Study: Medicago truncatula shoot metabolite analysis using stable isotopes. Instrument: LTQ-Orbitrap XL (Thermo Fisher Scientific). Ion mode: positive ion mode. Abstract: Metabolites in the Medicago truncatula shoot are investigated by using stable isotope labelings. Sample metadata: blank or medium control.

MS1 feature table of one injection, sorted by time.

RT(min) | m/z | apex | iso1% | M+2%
52.93 | 1020.706 | 1.8e4 | - | -
52.93 | 535.350 | 1.7e4 | - | -
52.93 | 537.268 | 1.2e4 | - | -
52.93 | 850.253 | 1.2e4 | - | -
52.93 | 1071.458 | 1.2e4 | - | -
52.93 | 717.368 | 1.1e4 | - | -
52.93 | 591.424 | 1.0e4 | - | -
52.93 | 490.302 | 9.6e3 | - | -
52.97 | 554.464 | 1.4e4 | - | -
52.97 | 374.218 | 1.1e4 | - | -
53.01 | 443.335 | 1.4e4 | - | -
53.01 | 548.308 | 1.1e4 | - | -
53.05 | 724.507 | 2.9e4 | - | -
53.05 | 399.309 | 1.3e4 | - | -
53.05 | 577.300 | 1.1e4 | - | -
53.05 | 740.502 | 1.1e4 | - | -
53.09 | 452.386 | 1.3e4 | - | -
53.09 | 325.163 | 1.3e4 | - | -
53.09 | 559.419 | 9.4e3 | - | -
53.13 | 584.329 | 1.1e4 | - | -
53.13 | 519.403 | 9.6e3 | - | -
53.13 | 613.284 | 9.6e3 | - | -
53.17 | 1043.463 | 1.9e4 | 47 | -
53.17 | 543.279 | 1.8e4 | - | -
53.17 | 200.314 | 1.7e4 | - | -
53.17 | 744.585 | 1.4e4 | - | -
53.17 | 702.435 | 1.3e4 | - | -
53.17 | 359.168 | 1.3e4 | - | -
53.17 | 398.187 | 9.8e3 | - | -
53.17 | 188.607 | 9.7e3 | - | -
53.20 | 381.153 | 1.0e4 | - | -
53.20 | 665.337 | 1.0e4 | - | -
53.20 | 503.247 | 1.0e4 | - | -
53.20 | 485.200 | 9.4e3 | - | -
53.24 | 1063.432 | 2.5e4 | - | -
53.28 | 1199.506 | 2.6e4 | 60 | -
53.28 | 679.450 | 2.2e4 | - | -
53.28 | 487.413 | 1.5e4 | - | -
53.28 | 577.445 | 1.2e4 | - | -
53.28 | 523.252 | 9.4e3 | - | -
53.32 | 513.268 | 3.1e4 | - | -
53.32 | 701.432 | 2.5e4 | - | -
53.32 | 1069.406 | 1.3e4 | - | -
53.32 | 619.455 | 1.1e4 | - | -
53.32 | 188.604 | 9.4e3 | - | -
53.32 | 717.368 | 9.2e3 | - | -
53.36 | 723.380 | 1.4e4 | - | -
53.36 | 451.231 | 1.0e4 | - | -
53.36 | 518.266 | 9.8e3 | - | -
53.36 | 313.162 | 9.7e3 | - | -
53.40 | 1223.346 | 1.1e4 | - | -
53.40 | 451.195 | 1.0e4 | - | -
53.43 | 649.466 | 1.3e4 | - | -
53.43 | 536.166 | 1.1e4 | - | -
53.47 | 700.558 | 1.8e4 | - | -
53.47 | 323.147 | 1.4e4 | - | -
53.47 | 657.311 | 1.4e4 | - | -
53.47 | 625.320 | 1.3e4 | - | -
53.47 | 575.429 | 1.1e4 | - | -
53.47 | 577.407 | 1.1e4 | - | -
53.47 | 188.614 | 1.1e4 | - | -
53.47 | 125.090 | 9.8e3 | - | -
53.47 | 734.543 | 9.5e3 | - | -
53.47 | 540.448 | 9.4e3 | - | -
53.51 | 1079.485 | 3.1e4 | 67 | -
53.51 | 1220.346 | 1.5e4 | - | -
53.51 | 652.486 | 1.3e4 | - | -
53.51 | 744.585 | 1.0e4 | - | -
53.55 | 829.688 | 1.3e4 | - | -
53.55 | 623.487 | 1.2e4 | - | -
53.55 | 487.252 | 1.1e4 | - | -
53.55 | 408.260 | 1.0e4 | - | -
53.55 | 669.347 | 1.0e4 | - | -
53.55 | 671.326 | 1.0e4 | - | -
53.55 | 663.482 | 1.0e4 | - | -
53.55 | 666.502 | 9.6e3 | - | -
53.59 | 637.393 | 1.2e4 | - | -
53.63 | 461.361 | 1.6e4 | - | -
53.63 | 1094.498 | 1.5e4 | - | -
53.63 | 398.239 | 1.3e4 | - | -
53.63 | 627.336 | 1.0e4 | - | -
53.63 | 633.310 | 9.5e3 | - | -
53.66 | 413.215 | 1.1e4 | - | -
53.66 | 793.445 | 1.1e4 | - | -
53.66 | 710.507 | 1.1e4 | - | -
53.66 | 548.308 | 9.8e3 | - | -
53.70 | 351.178 | 1.2e4 | - | -
53.70 | 809.671 | 1.0e4 | - | -
53.70 | 749.519 | 9.5e3 | - | -
53.70 | 574.293 | 9.2e3 | - | -
53.74 | 675.321 | 1.2e4 | - | -
53.78 | 539.247 | 1.3e4 | - | -
53.78 | 568.334 | 1.2e4 | - | -
53.78 | 619.455 | 1.2e4 | - | -
53.78 | 485.200 | 9.3e3 | - | -
53.78 | 787.606 | 9.3e3 | - | -
53.89 | 850.667 | 2.4e4 | - | -
53.89 | 1443.404 | 1.9e4 | - | -
53.89 | 395.168 | 1.8e4 | - | -
53.89 | 631.274 | 1.3e4 | - | -
53.89 | 325.163 | 1.3e4 | - | -
53.89 | 529.227 | 1.2e4 | - | -
53.89 | 327.142 | 1.2e4 | - | -
53.89 | 533.382 | 1.1e4 | - | -
53.89 | 1078.748 | 1.1e4 | - | -
53.89 | 479.226 | 9.9e3 | - | -
53.89 | 188.642 | 9.4e3 | - | -
53.93 | 453.247 | 9.2e3 | - | -
53.97 | 651.482 | 3.1e4 | - | -
53.97 | 611.490 | 9.4e3 | - | -
54.01 | 374.304 | 2.0e4 | - | -
54.01 | 783.543 | 1.2e4 | - | -
54.01 | 656.531 | 1.2e4 | - | -
54.01 | 386.187 | 1.1e4 | - | -
54.01 | 473.200 | 1.0e4 | - | -
54.01 | 776.234 | 9.2e3 | - | -
54.04 | 1091.427 | 1.9e4 | - | -
54.04 | 647.486 | 9.2e3 | - | -
54.08 | 696.477 | 3.1e4 | - | -
54.16 | 599.269 | 1.2e4 | - | -
54.16 | 718.424 | 1.2e4 | - | -
54.16 | 464.359 | 1.1e4 | - | -
54.16 | 617.279 | 9.4e3 | - | -
54.20 | 461.237 | 2.1e4 | - | -
54.20 | 551.268 | 1.8e4 | - | -
54.20 | 646.527 | 1.4e4 | - | -
54.20 | 665.337 | 1.3e4 | - | -
54.20 | 534.262 | 1.2e4 | - | -
54.20 | 787.606 | 9.5e3 | - | -
54.24 | 172.116 | 1.5e4 | - | -
54.24 | 417.042 | 1.3e4 | - | -
54.24 | 555.242 | 1.2e4 | - | -
54.24 | 508.313 | 1.1e4 | - | -
54.24 | 569.479 | 1.1e4 | - | -
54.24 | 583.310 | 9.7e3 | - | -
54.28 | 1003.286 | 2.8e4 | - | -
54.28 | 439.134 | 1.2e4 | - | -
54.28 | 505.387 | 1.2e4 | - | -
54.28 | 675.321 | 1.1e4 | - | -
54.28 | 628.196 | 1.1e4 | - | -
54.28 | 1039.317 | 1.0e4 | - | -
54.28 | 527.284 | 9.6e3 | - | -
54.31 | 125.108 | 1.5e4 | - | -
54.31 | 892.658 | 1.4e4 | - | -
54.35 | 1219.474 | 2.4e4 | - | -
54.35 | 110.921 | 1.9e4 | - | -
54.35 | 671.385 | 1.2e4 | - | -
54.35 | 627.336 | 1.0e4 | - | -
54.35 | 575.429 | 9.5e3 | - | -
54.35 | 759.379 | 9.3e3 | - | -
54.39 | 848.633 | 2.1e4 | - | -
54.39 | 670.536 | 1.2e4 | - | -
54.39 | 1004.284 | 1.2e4 | - | -
54.39 | 649.402 | 1.1e4 | - | -
54.39 | 717.369 | 1.1e4 | - | -
54.39 | 485.273 | 1.0e4 | - | -
54.39 | 1446.402 | 9.3e3 | - | -
54.43 | 426.234 | 1.2e4 | - | -
54.43 | 621.310 | 1.1e4 | - | -
54.47 | 390.213 | 1.1e4 | - | -
54.47 | 511.216 | 1.0e4 | - | -
54.47 | 756.465 | 1.0e4 | - | -
54.51 | 804.606 | 2.1e4 | - | -
54.51 | 669.624 | 1.1e4 | - | -
54.51 | 672.552 | 1.1e4 | - | -
54.51 | 1026.321 | 1.1e4 | - | -
54.51 | 679.514 | 9.6e3 | - | -
54.58 | 476.290 | 2.3e4 | - | -
54.58 | 110.071 | 1.1e4 | - | -
54.58 | 694.620 | 1.1e4 | - | -
54.58 | 487.252 | 1.0e4 | - | -
54.58 | 671.326 | 9.9e3 | - | -
54.62 | 1146.329 | 2.8e4 | - | -
54.62 | 481.242 | 2.6e4 | - | -
54.62 | 459.266 | 1.4e4 | - | -
54.62 | 512.308 | 1.1e4 | - | -
54.62 | 442.214 | 9.4e3 | - | -
54.66 | 808.667 | 2.1e4 | - | -
54.66 | 1444.404 | 1.8e4 | - | -
54.66 | 933.639 | 1.5e4 | - | -
54.66 | 1094.498 | 1.5e4 | - | -
54.66 | 865.531 | 1.3e4 | - | -
54.66 | 717.609 | 1.1e4 | - | -
54.66 | 703.558 | 1.0e4 | - | -
54.66 | 719.348 | 9.5e3 | - | -
54.66 | 749.519 | 9.5e3 | - | -
54.66 | 496.276 | 9.3e3 | - | -
54.70 | 716.553 | 2.1e4 | - | -
54.70 | 555.315 | 9.6e3 | - | -
54.74 | 1114.467 | 2.1e4 | 71 | -
54.74 | 721.569 | 1.2e4 | - | -
54.74 | 352.340 | 1.2e4 | - | -
54.74 | 456.229 | 1.0e4 | - | -
54.78 | 1006.244 | 1.9e4 | - | -
54.78 | 200.310 | 1.6e4 | - | -
54.82 | 1148.328 | 2.1e4 | 62 | -
54.85 | 393.207 | 3.0e4 | - | -
54.85 | 672.527 | 2.8e4 | - | -
54.85 | 668.620 | 2.6e4 | - | -
54.85 | 721.363 | 1.2e4 | - | -
54.85 | 468.281 | 1.1e4 | - | -
54.85 | 1040.318 | 1.0e4 | - | -
54.89 | 172.116 | 1.6e4 | - | -
54.89 | 374.304 | 1.6e4 | - | -
54.89 | 559.310 | 1.3e4 | - | -
54.89 | 577.409 | 1.0e4 | - | -
54.93 | 628.501 | 3.7e4 | 36 | -
54.93 | 295.152 | 1.4e4 | - | -
54.93 | 426.234 | 1.2e4 | - | -
54.93 | 416.198 | 1.1e4 | - | -
54.97 | 1147.329 | 2.8e4 | - | -
54.97 | 866.462 | 1.6e4 | 50 | -
54.97 | 577.445 | 1.5e4 | - | -
54.97 | 940.482 | 1.3e4 | - | -
54.97 | 1442.404 | 1.3e4 | - | -
54.97 | 776.235 | 1.2e4 | - | -
54.97 | 633.456 | 1.1e4 | - | -
54.97 | 552.339 | 1.0e4 | - | -
54.97 | 538.323 | 9.7e3 | - | -
55.01 | 589.430 | 1.8e4 | - | -
55.01 | 475.377 | 1.6e4 | - | -
55.01 | 418.244 | 1.5e4 | - | -
55.01 | 597.325 | 1.3e4 | - | -
55.01 | 761.395 | 1.3e4 | - | -
55.01 | 834.222 | 1.1e4 | - | -
55.01 | 125.082 | 1.0e4 | - | -
55.04 | 467.128 | 3.0e4 | - | -
55.08 | 526.287 | 1.2e4 | - | -
55.12 | 545.403 | 2.0e4 | - | -
55.12 | 669.347 | 9.9e3 | - | -
55.19 | 401.215 | 1.4e4 | - | -
55.23 | 501.377 | 3.8e4 | - | -
55.23 | 520.437 | 3.5e4 | 42 | -
55.23 | 265.253 | 1.8e4 | - | -
55.23 | 633.471 | 1.7e4 | - | -
55.23 | 200.313 | 1.6e4 | - | -
55.23 | 647.487 | 1.4e4 | - | -
55.23 | 472.224 | 1.2e4 | - | -
55.23 | 429.174 | 1.2e4 | - | -
55.26 | 441.247 | 1.3e4 | - | -
55.26 | 627.336 | 1.3e4 | - | -
55.26 | 671.326 | 1.1e4 | - | -
55.26 | 188.640 | 9.7e3 | - | -
55.29 | 367.173 | 2.2e4 | - | -
55.29 | 327.142 | 1.2e4 | - | -
55.29 | 545.455 | 1.1e4 | - | -
55.29 | 503.247 | 1.0e4 | - | -
55.29 | 645.347 | 1.0e4 | - | -
55.29 | 693.512 | 1.0e4 | - | -
55.33 | 439.231 | 2.6e4 | - | -
55.33 | 631.331 | 2.4e4 | - | -
55.33 | 309.131 | 1.3e4 | - | -
55.33 | 495.221 | 1.3e4 | - | -
55.33 | 518.266 | 1.2e4 | - | -
55.33 | 679.513 | 1.0e4 | - | -
55.33 | 643.295 | 1.0e4 | - | -
55.33 | 451.231 | 1.0e4 | - | -
55.33 | 519.403 | 9.7e3 | - | -
55.37 | 408.369 | 3.4e4 | - | -
55.37 | 457.242 | 2.6e4 | - | -
55.37 | 675.321 | 1.2e4 | - | -
55.37 | 355.071 | 1.2e4 | - | -
55.37 | 493.227 | 1.2e4 | - | -
55.40 | 593.159 | 2.9e4 | - | -
55.40 | 297.083 | 2.1e4 | - | -
55.40 | 241.075 | 1.6e4 | - | -
55.40 | 476.287 | 1.5e4 | - | -
55.40 | 391.343 | 1.4e4 | - | -
55.40 | 337.163 | 1.3e4 | - | -
55.40 | 442.214 | 1.1e4 | - | -
55.40 | 583.310 | 1.1e4 | - | -
55.40 | 595.310 | 1.1e4 | - | -
55.40 | 677.337 | 1.1e4 | - | -
55.40 | 530.266 | 9.5e3 | - | -
55.44 | 343.173 | 1.6e4 | - | -
55.44 | 364.343 | 1.6e4 | - | -
55.44 | 694.497 | 1.6e4 | - | -
55.44 | 359.168 | 1.1e4 | - | -
55.44 | 743.384 | 1.1e4 | - | -
55.44 | 589.321 | 1.0e4 | - | -
55.48 | 369.298 | 3.6e4 | - | -
55.48 | 721.509 | 2.7e4 | - | -
55.48 | 750.524 | 2.6e4 | 42 | -
55.48 | 781.528 | 1.1e4 | - | -
55.51 | 682.488 | 1.9e4 | - | -
55.51 | 1059.295 | 1.5e4 | - | -
55.51 | 848.274 | 1.4e4 | 58 | -
55.51 | 351.178 | 1.2e4 | - | -
55.51 | 411.163 | 1.2e4 | - | -
55.51 | 485.200 | 1.0e4 | - | -
55.51 | 666.501 | 9.6e3 | - | -
55.55 | 760.203 | 2.5e4 | 52 | 42
55.55 | 1445.403 | 1.6e4 | - | -
55.55 | 688.493 | 1.2e4 | - | -
55.55 | 793.445 | 1.0e4 | - | -
55.59 | 736.544 | 3.0e4 | 42 | -
55.63 | 174.128 | 9.7e3 | - | -
55.66 | 490.302 | 1.0e4 | - | -
55.70 | 325.163 | 1.1e4 | - | -
55.70 | 313.163 | 1.1e4 | - | -
55.70 | 718.425 | 1.0e4 | - | -
55.70 | 617.279 | 9.9e3 | - | -
55.70 | 1293.388 | 9.6e3 | - | -
55.70 | 487.252 | 9.5e3 | - | -
55.70 | 669.347 | 9.4e3 | - | -
55.74 | 687.444 | 1.6e4 | - | -
55.74 | 786.535 | 1.3e4 | - | -
55.74 | 727.513 | 1.3e4 | - | -
55.74 | 722.512 | 1.3e4 | - | -
55.74 | 462.271 | 1.2e4 | - | -
55.74 | 671.326 | 1.2e4 | - | -
55.74 | 511.216 | 1.0e4 | - | -
55.74 | 717.368 | 9.7e3 | - | -
55.74 | 761.395 | 9.4e3 | - | -
55.77 | 926.269 | 2.6e4 | - | -
55.77 | 670.536 | 1.2e4 | - | -
55.77 | 539.247 | 1.2e4 | - | -
55.77 | 855.247 | 1.2e4 | - | -
55.77 | 742.449 | 1.2e4 | - | -
55.77 | 464.359 | 1.2e4 | - | -
55.77 | 625.321 | 1.1e4 | - | -
55.77 | 759.379 | 1.1e4 | - | -
55.77 | 352.340 | 9.8e3 | - | -
55.77 | 188.642 | 9.6e3 | - | -
55.81 | 508.313 | 1.1e4 | - | -
55.85 | 559.310 | 1.1e4 | - | -
55.85 | 684.542 | 9.7e3 | - | -
55.89 | 925.272 | 3.8e4 | - | -
55.89 | 697.540 | 1.8e4 | - | -
55.89 | 398.187 | 1.1e4 | - | -
55.89 | 552.339 | 1.1e4 | - | -
55.89 | 527.284 | 1.1e4 | - | -
55.96 | 855.208 | 2.8e4 | 53 | -
55.96 | 792.444 | 2.3e4 | - | -
55.96 | 599.305 | 1.5e4 | - | -
55.96 | 606.433 | 1.3e4 | - | -
55.96 | 569.479 | 1.1e4 | - | -
55.96 | 742.197 | 9.4e3 | - | -
56.00 | 445.121 | 2.1e4 | - | -
56.00 | 927.269 | 1.5e4 | - | -
56.00 | 741.196 | 1.1e4 | - | -
56.00 | 672.552 | 9.4e3 | - | -
56.04 | 775.663 | 9.8e3 | - | -
56.07 | 774.255 | 1.6e4 | - | -
56.07 | 691.573 | 1.4e4 | - | -
56.07 | 747.536 | 1.4e4 | - | -
56.07 | 577.128 | 1.2e4 | - | -
56.07 | 661.502 | 1.2e4 | - | -
56.07 | 493.227 | 1.1e4 | - | -
56.07 | 715.352 | 1.0e4 | - | -
56.11 | 854.710 | 1.8e4 | - | -
56.11 | 573.498 | 1.1e4 | - | -
56.18 | 649.342 | 1.3e4 | - | -
56.18 | 327.142 | 1.2e4 | - | -
56.18 | 728.000 | 1.1e4 | 69 | -
56.18 | 584.329 | 1.0e4 | - | -
56.18 | 534.328 | 9.7e3 | - | -
56.22 | 499.362 | 1.9e4 | - | -
56.22 | 455.335 | 1.9e4 | - | -
56.22 | 726.024 | 1.3e4 | - | -
56.22 | 784.574 | 1.2e4 | - | -
56.22 | 669.347 | 1.0e4 | - | -
56.22 | 459.236 | 9.2e3 | - | -
56.25 | 172.116 | 1.5e4 | - | -
56.25 | 1333.543 | 1.3e4 | 83 | -
56.25 | 519.403 | 1.2e4 | - | -
56.25 | 673.342 | 1.1e4 | - | -
56.25 | 123.081 | 1.1e4 | - | -
56.25 | 1002.286 | 1.1e4 | - | -
56.25 | 503.408 | 1.0e4 | - | -
56.25 | 481.205 | 1.0e4 | - | -
56.25 | 574.293 | 9.9e3 | - | -
56.25 | 575.269 | 9.5e3 | - | -
56.29 | 1353.511 | 1.1e4 | - | -
56.29 | 613.284 | 1.1e4 | - | -
56.29 | 404.265 | 9.6e3 | - | -
56.33 | 703.510 | 1.5e4 | 106 | -
56.33 | 125.082 | 1.1e4 | - | -
56.33 | 508.276 | 9.7e3 | - | -
56.36 | 681.998 | 1.9e4 | - | -
56.36 | 348.202 | 1.2e4 | - | -
56.36 | 413.215 | 1.1e4 | - | -
56.40 | 683.326 | 9.3e3 | - | -
56.40 | 503.247 | 9.2e3 | - | -
56.43 | 659.483 | 1.9e4 | 75 | -
56.43 | 604.516 | 9.7e3 | - | -
56.47 | 637.971 | 1.7e4 | - | -
56.47 | 661.961 | 1.5e4 | - | -
56.47 | 465.247 | 1.4e4 | - | -
56.47 | 540.303 | 1.3e4 | - | -
56.47 | 721.569 | 1.1e4 | - | -
56.47 | 885.332 | 1.1e4 | - | -
56.47 | 761.395 | 1.1e4 | - | -
56.47 | 426.234 | 1.1e4 | - | -
56.47 | 714.589 | 1.1e4 | - | -
56.47 | 674.568 | 1.0e4 | - | -
56.47 | 498.328 | 1.0e4 | - | -
56.50 | 355.153 | 2.1e4 | - | -
56.50 | 639.947 | 1.6e4 | - | -
56.50 | 467.263 | 1.4e4 | - | -
